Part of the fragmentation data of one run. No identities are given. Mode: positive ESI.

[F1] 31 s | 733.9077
major	725.348; 612.915; 613.581; 221.179; 681.266; 341.930
moderate	357.318; 703.480; 251.835; 273.896

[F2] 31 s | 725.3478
major	612.989; 681.070
moderate	341.950; 313.321; 407.738; 386.079; 295.706; 524.696; 221.267; 568.620

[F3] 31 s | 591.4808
major	177.067; 133.079; 547.327; 503.373; 309.286; 265.182; 221.219; 353.184; 397.347; 573.377

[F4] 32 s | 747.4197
major	738.259; 612.930
moderate	613.676; 739.303; 737.228; 694.242; 221.153; 716.246; 295.793; 729.887

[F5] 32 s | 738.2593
major	613.179
moderate	251.847; 177.156; 716.153; 355.056; 309.302; 377.008; 265.282; 221.221; 662.877

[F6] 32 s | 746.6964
major	613.194; 737.886; 738.799
moderate	694.876; 251.751; 221.174; 177.064; 265.215; 694.030; 353.259

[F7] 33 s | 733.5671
major	725.294; 612.931; 613.663; 703.310; 363.968; 229.784; 681.203; 177.186; 251.811
moderate	341.840

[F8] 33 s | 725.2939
major	273.955; 613.436; 319.934; 681.146; 493.800; 364.190; 199.204; 703.222; 353.164
moderate	694.151

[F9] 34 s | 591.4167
major	133.083; 177.167; 547.474; 503.424; 309.228; 265.150; 221.153; 353.296; 397.268; 441.415

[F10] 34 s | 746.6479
major	613.169; 738.237; 694.273; 251.790; 177.169
moderate	735.729; 229.747; 273.885; 716.302; 265.191

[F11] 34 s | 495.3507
major	483.991; 478.458; 476.251; 409.199; 484.657; 414.776
moderate	477.324; 457.178; 475.249; 409.939

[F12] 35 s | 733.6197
major	613.312; 725.266; 681.180
moderate	221.155; 342.025; 703.021; 357.330; 273.871; 716.793; 177.124

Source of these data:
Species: Natrarchaeobius chitinivorans
Instrument: LTQ XL
Setting: hypersaline lake isolate
Material: archaeal biomass lipid extract
Study: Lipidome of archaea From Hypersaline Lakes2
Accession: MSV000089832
